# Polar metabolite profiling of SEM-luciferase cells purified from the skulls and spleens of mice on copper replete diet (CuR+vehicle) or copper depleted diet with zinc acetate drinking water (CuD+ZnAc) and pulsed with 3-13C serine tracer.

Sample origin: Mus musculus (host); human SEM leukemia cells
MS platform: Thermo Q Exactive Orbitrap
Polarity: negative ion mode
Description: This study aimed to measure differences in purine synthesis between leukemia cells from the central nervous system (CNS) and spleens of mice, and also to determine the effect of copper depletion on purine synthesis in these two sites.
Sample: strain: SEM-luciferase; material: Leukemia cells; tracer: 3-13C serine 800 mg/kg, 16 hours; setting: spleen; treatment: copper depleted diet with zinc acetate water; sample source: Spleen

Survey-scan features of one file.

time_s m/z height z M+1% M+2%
835 259.010 3.3e5 - - -
835 125.900 2.5e5 - - -
835 311.881 9.2e4 - - -
835 210.041 8.6e4 - - -
835 192.031 7.5e4 - - -
835 162.894 7.1e4 - - -
835 229.987 6.6e4 - - -
836 531.978 1.8e5 - - -
836 142.015 8.7e4 - - -
836 327.191 7.5e4 - - -
836 166.958 6.8e4 - - -
837 271.010 1.9e5 - - -
837 176.035 7.8e4 - - -
837 108.022 7.5e4 - - -
837 203.093 7.3e4 - - -
838 112.988 6.6e5 - - -
838 331.032 4.1e5 - - -
838 175.018 2.1e5 - - -
838 174.013 9.6e4 - - -
838 131.072 9.1e4 - - -
838 224.907 8.6e4 - - -
838 231.052 8.3e4 - - -
838 200.009 8.1e4 - - -
838 534.959 8.0e4 - - -
838 220.937 7.5e4 - - -
838 164.989 6.9e4 - - -
840 285.026 2.9e5 - - -
840 319.014 2.6e5 - - -
840 197.997 2.1e5 - - -
840 281.152 8.4e4 - - -
841 112.004 1.5e5 - - -
841 563.951 1.3e5 - - -
841 239.141 1.1e5 - - -
841 329.016 1.0e5 - - -
841 394.939 8.1e4 - - -
841 320.897 7.0e4 - - -
842 96.970 1.9e6 - - -
842 382.966 2.0e5 - - -
842 317.016 1.4e5 - - -
842 396.997 9.5e4 - - -
